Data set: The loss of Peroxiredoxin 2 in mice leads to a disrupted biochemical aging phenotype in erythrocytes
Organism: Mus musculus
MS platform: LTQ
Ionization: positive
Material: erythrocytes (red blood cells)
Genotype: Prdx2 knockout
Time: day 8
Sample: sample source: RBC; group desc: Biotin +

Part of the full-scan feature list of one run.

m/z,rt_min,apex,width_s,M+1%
190.1,1.91,1.3e4,21,-
475.1,1.92,1.5e4,2,22
119.1,1.92,1.3e4,21,-
411.2,1.92,7.7e3,19,-
217.1,1.95,5.4e4,13,-
436.1,1.95,4.2e4,2,20
160.1,1.95,1.6e4,8,-
312.4,1.96,7.7e3,3,-
162.1,1.97,1.5e4,22,-
240.1,1.97,1.2e4,5,-
342.2,1.97,8.5e3,2,-
209.1,1.98,2.8e4,2,-
266.0,1.99,1.2e4,2,-
253.1,1.99,7.4e3,13,-
194.1,2.00,2.3e4,24,-
422.0,2.01,1.3e4,2,21
121.1,2.02,3.7e4,20,-
316.2,2.02,1.4e4,2,-
354.2,2.03,8.9e3,3,29
473.1,2.03,7.4e3,2,50
124.1,2.04,6.2e4,66,-
329.8,2.04,2.1e4,15,-
142.2,2.04,7.7e3,16,-
242.1,2.05,2.1e4,2,-
445.1,2.06,2.6e4,2,30
329.1,2.06,8.7e3,13,-
205.1,2.07,3.0e4,20,-
206.1,2.09,2.1e4,6,-
255.1,2.10,1.7e4,3,-
229.0,2.11,3.8e4,2,-
228.2,2.11,1.9e4,2,-
233.3,2.11,1.7e4,14,-
230.0,2.11,1.4e4,3,-
392.1,2.11,9.1e3,3,39
279.9,2.12,2.5e4,4,-
394.4,2.14,2.3e4,11,-
402.3,2.14,8.0e3,2,-
410.7,2.17,8.9e3,11,-
146.1,2.17,2.2e4,3,-
219.1,2.17,1.1e4,21,-
